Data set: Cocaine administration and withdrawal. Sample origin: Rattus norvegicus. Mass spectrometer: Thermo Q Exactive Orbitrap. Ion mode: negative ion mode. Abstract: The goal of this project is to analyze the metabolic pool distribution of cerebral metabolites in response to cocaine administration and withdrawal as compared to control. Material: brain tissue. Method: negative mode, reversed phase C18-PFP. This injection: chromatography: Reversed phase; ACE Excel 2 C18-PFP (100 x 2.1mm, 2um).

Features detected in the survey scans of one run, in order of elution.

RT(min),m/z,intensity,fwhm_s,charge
3.67,336.2,8.4e3,3,-
3.67,271.0,8.2e3,3,-
3.67,995.2,5.8e3,3,-
3.67,243.2,5.7e3,3,-
3.68,856.7,2.2e4,3,-
3.68,927.3,9.3e3,4,-
3.68,227.1,6.2e3,4,-
3.68,903.5,1.3e4,2,1
3.68,899.2,1.0e4,3,-
3.68,926.9,9.8e3,5,-
3.68,917.2,6.1e3,5,1
3.69,934.7,1.6e4,3,1
3.69,428.3,9.3e3,4,1
3.69,986.3,6.2e3,6,-
3.69,685.6,5.5e3,3,1
3.69,584.2,5.5e3,4,-
3.70,728.7,1.3e4,2,1
3.70,197.2,1.2e4,2,-
3.70,944.7,1.2e4,3,1
3.70,405.3,9.9e3,3,1
3.70,546.2,6.7e3,3,-
3.71,969.4,4.0e4,4,-
3.71,143.1,1.8e4,6,-
3.71,926.3,1.7e4,3,-
3.71,325.3,7.6e3,3,-
3.72,581.3,2.0e4,3,-
3.72,694.4,1.5e4,2,-
3.72,853.1,1.4e4,4,1
3.72,993.7,9.3e3,4,1
3.72,374.3,5.5e3,3,-
3.73,745.3,2.4e4,2,-
3.73,621.9,2.2e4,4,-
3.73,881.6,1.4e4,3,1
3.73,969.1,1.2e4,4,1
3.73,358.2,6.5e3,2,-
3.73,879.8,7.0e3,5,-
3.74,879.2,8.3e3,3,-
3.74,905.8,5.5e3,5,-
3.75,257.2,4.4e4,2,1
3.75,997.8,4.1e4,3,1
3.75,806.1,2.9e4,2,1
3.75,905.1,9.8e3,3,1
3.76,755.3,1.7e4,2,-
3.77,751.6,2.1e4,2,1
3.77,956.9,8.6e3,2,1
3.77,947.5,6.0e3,2,1
3.78,802.3,2.6e4,2,1
3.78,241.1,2.0e4,2,1
3.78,641.7,1.5e4,2,-
3.78,943.7,7.8e3,2,-
3.78,820.5,1.4e4,2,1
3.78,872.3,1.1e4,3,1
3.79,830.8,1.6e4,3,-
3.79,397.1,7.3e3,3,1
3.79,198.2,7.1e3,2,-
3.80,831.3,1.2e4,3,-
3.80,974.8,5.9e3,2,1
3.81,969.3,1.2e4,3,1
3.81,779.9,9.3e3,3,1
3.81,269.2,5.6e3,2,-
3.82,491.9,1.4e4,2,-
3.82,764.3,6.3e3,2,-
3.83,610.7,5.7e3,5,-
3.83,657.4,1.2e4,3,1
3.83,821.0,7.4e3,2,-
3.83,228.3,5.7e3,2,-
3.84,532.3,2.7e4,2,-
3.84,698.2,2.5e4,2,-
3.84,532.9,6.6e3,4,-
3.85,281.2,1.5e4,2,1
3.85,601.4,1.2e4,3,1
3.85,931.3,7.6e3,2,-
3.85,637.3,6.6e3,4,-
3.86,987.6,1.6e4,3,-
3.86,999.6,1.4e4,2,-
3.86,494.3,7.1e3,2,-
3.86,944.4,6.1e3,3,1
3.86,661.2,5.8e3,2,-
3.87,749.1,3.0e4,4,-
3.87,988.4,2.2e4,3,1
3.87,364.2,2.1e4,2,1
3.87,998.6,1.2e4,2,-
3.87,708.2,1.1e4,3,-
3.87,249.1,8.5e3,2,-
3.87,599.1,1.4e4,2,-
3.87,860.5,7.9e3,1,-
3.87,570.4,7.8e3,3,1
3.88,346.2,1.9e4,2,1
3.89,650.6,4.4e4,3,-
3.89,477.4,4.1e4,2,1
3.89,808.2,6.0e3,2,-
3.89,499.3,5.9e3,2,1
3.90,795.7,3.3e4,3,-
3.90,430.4,1.0e4,3,1
3.90,636.2,7.5e3,2,-
3.90,493.4,5.9e3,2,-
3.91,250.6,1.3e4,2,-
3.91,995.4,6.8e3,2,-
3.91,697.9,5.6e3,3,-
3.92,885.1,1.2e4,2,-
3.92,864.5,1.1e4,4,-
3.92,797.5,6.6e3,3,-
3.92,373.3,1.3e4,2,1
3.92,350.3,7.4e3,2,-
3.92,586.0,7.1e3,2,1
3.92,790.4,6.9e3,2,1
3.93,781.7,1.2e4,2,-
3.93,639.5,8.6e3,2,-
3.93,692.5,8.2e3,2,1
3.93,593.2,6.1e3,2,-
3.93,897.3,5.6e3,2,-
3.94,758.9,6.5e3,4,-
3.94,150.0,6.1e3,2,-
3.95,852.8,2.1e4,2,-
3.95,787.7,6.9e3,5,-
3.96,544.2,2.3e4,1,-
3.96,637.0,1.7e4,2,-
3.96,849.5,1.2e4,2,-
3.96,690.2,8.0e3,2,-
3.96,920.4,6.3e3,3,-
3.96,739.3,5.9e3,3,-
3.96,731.0,4.0e4,3,1
3.96,974.9,3.0e4,3,1
3.96,980.9,2.5e4,4,1
3.96,584.8,1.8e4,3,-
3.96,629.8,1.6e4,2,1
3.96,787.1,1.2e4,2,-
3.96,991.7,9.4e3,4,1
3.96,981.6,8.2e3,5,1
3.96,411.3,6.4e3,3,-
3.97,265.1,1.7e4,3,1
3.97,584.5,1.2e4,3,-
3.97,975.4,1.2e4,3,-
3.98,670.2,2.4e4,2,1
3.98,838.1,1.5e4,3,-
3.98,242.2,1.4e4,2,-
3.99,274.2,1.2e4,2,1
4.00,444.3,1.2e4,2,1
4.00,833.9,8.3e3,3,1
4.01,298.2,1.4e4,2,-
4.01,896.9,9.4e3,2,1
4.01,896.3,7.5e3,2,-
4.01,895.1,5.9e3,2,-
4.01,850.2,1.0e4,3,1
4.01,895.9,6.4e3,4,-
4.01,350.3,6.2e3,2,-
4.01,646.7,6.1e3,4,-
4.02,930.6,3.6e4,3,1
4.02,697.7,1.6e4,3,-
4.03,574.5,3.1e4,2,-
4.03,392.4,1.1e4,2,1
4.03,791.4,9.4e3,5,-
4.03,282.2,6.5e3,2,-
4.04,806.5,1.0e4,2,1
4.05,757.6,1.2e4,2,-
4.05,781.1,6.4e3,4,-
4.06,442.3,1.1e4,2,1
4.06,941.3,6.0e3,4,-
4.06,333.2,5.6e3,5,-
4.06,845.6,1.5e4,2,-
4.06,940.5,9.7e3,3,1
4.07,332.2,1.4e4,4,-
4.07,586.9,8.7e3,2,-
4.07,978.9,7.0e3,2,-
4.07,456.3,6.1e3,3,-
4.07,253.2,5.8e3,5,-
4.08,204.1,7.9e3,2,-
4.08,675.9,7.1e3,2,-
4.08,317.2,6.5e3,2,-
4.08,827.6,6.2e3,3,-
4.08,155.2,1.7e4,2,-
4.08,920.9,6.0e3,4,-
4.08,738.6,6.0e3,2,-
4.08,410.4,5.6e3,3,-
4.09,565.5,5.8e3,2,-
4.09,728.0,5.5e3,3,1
4.10,271.2,1.3e4,2,1
4.10,313.2,5.6e3,2,-
4.11,984.7,1.2e4,3,1
4.11,592.9,1.1e4,3,-
4.11,637.2,7.6e3,4,1
4.11,983.8,7.0e3,2,-
4.11,614.8,6.0e3,4,-
4.11,531.3,3.1e4,3,1
4.11,593.1,1.3e4,4,-
4.11,321.1,1.1e4,3,-
4.11,571.1,5.8e3,3,-
4.12,444.3,4.2e4,2,1
4.13,274.1,1.8e4,2,1
4.13,143.1,1.5e4,3,-
4.13,838.5,1.2e4,2,-
4.13,305.2,7.8e3,2,-
4.13,713.5,7.5e3,3,-
4.13,793.2,7.0e3,2,1
4.13,819.3,5.9e3,4,-
4.13,783.0,5.6e3,3,-
4.14,594.3,3.9e4,2,1
4.14,906.5,2.1e4,2,1
4.14,296.7,2.0e4,2,-
4.14,839.2,1.6e4,2,-
4.14,679.6,1.4e4,3,-
4.14,141.1,1.4e4,2,-
4.14,616.3,1.4e4,2,1
4.14,442.3,1.3e4,2,1
4.14,681.7,9.4e3,2,-
4.14,544.4,6.5e3,2,-
4.14,297.4,6.4e3,4,-
4.14,700.7,2.6e4,3,-
4.14,294.1,9.2e3,2,-
4.15,768.4,9.4e3,3,-
4.15,870.1,8.0e3,4,-
4.15,769.1,7.6e3,2,-
4.15,197.1,7.4e3,3,-
4.16,410.3,2.4e4,2,1
4.17,127.1,9.8e3,2,-
4.17,253.1,6.0e3,3,-
4.18,466.3,1.4e4,2,-
4.18,502.2,1.2e4,2,1
4.18,250.6,1.2e4,3,-
4.18,550.2,6.2e3,2,-
4.18,524.2,6.0e3,3,-
4.18,791.3,1.6e4,2,1
4.18,589.3,8.7e3,2,1
4.19,528.4,5.5e3,4,-
4.21,471.4,2.2e4,4,1
4.21,411.2,5.6e3,3,-
4.22,257.2,1.5e4,2,-
4.22,385.1,1.1e4,2,1
4.22,493.2,6.7e3,4,-
4.22,446.2,4.6e4,2,1
4.22,468.3,9.5e3,2,-
4.23,871.8,1.9e4,2,1
4.23,596.3,7.0e3,1,-
4.23,297.2,6.9e3,3,-
4.23,355.2,5.9e3,2,-
4.24,653.5,1.0e4,3,-
4.25,414.4,3.2e4,3,1
4.25,436.3,6.9e3,3,-
4.26,602.8,2.8e4,3,1
4.26,413.3,9.5e3,3,-
4.28,357.3,2.6e4,3,1
4.28,215.2,7.5e3,2,-
4.29,281.2,1.8e4,2,1
4.29,431.2,1.4e4,2,1
4.29,253.2,6.5e3,3,-
4.30,356.6,8.0e3,8,-
4.30,269.2,5.6e3,9,-
4.30,274.2,7.6e3,3,-
4.30,923.6,5.6e3,2,-
4.31,549.5,4.4e4,2,1
4.31,471.4,8.1e3,3,-
4.33,347.2,6.9e3,4,-
4.33,487.3,9.2e3,2,1
4.33,404.3,5.5e3,4,-
4.34,314.1,9.4e3,2,-
4.35,423.3,1.7e4,3,1
4.35,414.3,1.4e4,3,-
4.35,410.3,9.6e3,4,1
4.35,445.2,7.3e3,2,-
4.35,397.3,6.1e3,3,-
4.36,227.2,1.0e4,6,-
4.37,345.1,5.6e3,3,-
4.37,744.8,1.0e4,3,1
4.37,226.2,9.6e3,2,-
4.37,252.1,9.6e3,3,-
4.37,351.3,8.1e3,2,-
4.37,329.3,7.1e3,4,-
4.37,373.2,6.8e3,4,-
4.38,342.1,7.7e3,3,-
4.38,242.2,7.3e3,2,-
4.39,229.0,1.8e4,2,1
4.40,307.2,3.3e4,2,1
4.40,413.2,9.9e3,2,-
4.40,497.0,9.7e3,3,-
4.40,431.2,5.7e3,3,-
4.40,365.2,5.5e3,2,-
4.41,142.2,3.6e4,2,-
4.41,391.0,1.4e4,3,-
4.41,206.2,1.3e4,2,-
4.41,313.1,5.9e3,8,-
4.41,228.4,5.6e3,5,-
4.41,331.2,1.6e4,2,1
4.42,297.2,1.8e4,2,1
4.42,346.1,6.1e3,3,-
4.42,330.2,6.0e3,3,-
4.43,350.3,5.8e3,3,-
4.44,971.4,7.3e3,2,-
4.44,955.3,7.3e3,3,-
4.44,973.8,6.1e3,3,-
4.45,970.7,1.8e4,4,-
4.45,187.1,1.1e4,2,-
4.45,808.8,9.4e3,3,-
4.45,188.2,6.3e3,2,-
4.45,550.1,6.1e3,3,-
4.45,189.0,5.9e3,14,-
4.46,235.2,2.4e4,2,-
4.46,493.3,2.2e4,2,1
4.46,304.2,1.4e4,2,1
4.46,466.3,1.0e4,3,-
4.46,154.2,6.1e3,5,-
4.47,239.1,7.5e3,3,1
4.48,354.2,7.6e3,2,-
4.49,943.6,7.2e3,5,1
4.50,795.8,5.9e3,5,1
4.51,954.8,9.9e3,3,1
4.52,493.3,4.3e4,2,1
4.52,235.2,3.0e4,2,-
4.52,515.3,2.7e4,2,1
4.52,528.3,2.3e4,2,1
4.52,598.9,1.6e4,2,1
4.52,621.1,9.4e3,2,1
4.52,987.4,8.5e3,2,-
4.52,949.9,6.7e3,3,-
4.52,263.9,8.0e3,2,-
4.52,550.4,5.8e3,4,-
4.53,424.3,1.7e4,2,1
4.53,355.2,1.3e4,2,-
4.53,392.3,9.0e3,2,-
4.53,166.1,8.9e3,2,-
4.53,438.5,7.4e3,3,-
4.54,461.2,6.0e3,3,-
4.55,444.3,2.3e4,2,1
4.55,367.2,9.1e3,3,1
4.55,607.5,7.4e3,3,-
4.55,281.2,7.0e3,3,-
4.55,268.1,6.7e3,2,-
4.55,466.2,6.1e3,2,-
4.56,436.2,8.9e3,2,1
4.56,761.4,2.3e4,3,-
4.56,952.1,2.3e4,2,1
4.56,341.2,8.5e3,3,-
4.57,356.9,9.3e3,10,-
4.57,174.2,8.0e3,2,-
4.58,211.1,1.9e4,2,-
4.58,246.2,1.3e4,3,-
4.58,283.2,9.8e3,4,-
4.58,505.4,7.0e3,2,-
4.59,403.2,9.9e3,2,-
4.59,215.2,6.5e3,2,-
4.60,356.5,8.7e3,8,-
4.60,307.2,7.3e3,2,-
4.60,899.3,6.7e3,2,-
4.62,262.1,7.4e3,3,-
4.62,371.1,5.8e3,10,-
4.63,278.2,1.1e4,2,1
4.63,407.2,6.6e3,2,-
4.63,187.1,6.4e3,3,-
4.63,239.2,3.2e4,2,1
4.63,643.4,8.3e3,4,1
4.64,621.5,2.7e4,2,1
4.65,421.1,7.7e3,3,-
4.65,504.6,7.3e3,3,-
4.65,653.2,6.9e3,3,1
4.65,737.2,5.8e3,4,1
4.66,377.0,4.4e4,2,1
4.66,586.9,2.8e4,2,1
4.66,609.3,1.5e4,2,-
4.66,398.9,1.5e4,2,-
4.66,671.2,1.0e4,2,1
4.66,505.3,8.3e3,3,-
4.66,463.4,7.6e3,3,-
4.66,901.7,5.7e3,3,-
4.66,400.2,5.5e3,3,-
4.66,299.2,2.4e4,2,-
4.66,649.4,1.2e4,2,-
4.66,522.7,8.4e3,3,-
4.66,373.2,7.6e3,3,-
4.66,777.2,7.0e3,2,1
4.66,627.4,6.9e3,4,-
4.66,626.4,6.7e3,3,-
4.66,524.1,5.7e3,3,-
4.66,755.2,5.6e3,3,-
4.67,416.9,2.9e4,2,1
4.67,439.2,2.3e4,2,-
4.67,667.1,1.3e4,4,-
4.67,689.3,1.2e4,2,1
4.67,773.1,8.9e3,3,-
4.67,391.3,7.8e3,3,-
4.67,651.2,6.4e3,4,-
4.67,629.2,6.1e3,3,-
4.67,457.3,5.9e3,2,-
4.68,242.4,9.0e3,3,-
4.68,375.1,8.0e3,2,-
4.68,545.3,6.9e3,3,-
4.68,522.3,6.6e3,4,-
4.68,398.4,6.1e3,2,-
4.68,405.4,5.9e3,2,-
4.68,471.3,5.9e3,3,-
4.69,754.3,1.1e4,3,-
4.69,424.3,6.8e3,4,-
4.69,593.2,6.3e3,2,1
4.71,335.2,3.7e4,2,1
4.72,364.2,2.4e4,2,1
4.72,357.1,1.4e4,6,1
4.73,315.2,1.2e4,3,-
4.73,272.8,7.4e3,11,-
4.73,271.2,7.0e3,2,-
4.73,484.7,5.8e3,6,-
4.74,206.9,6.3e3,5,-
4.75,395.2,5.9e3,3,-
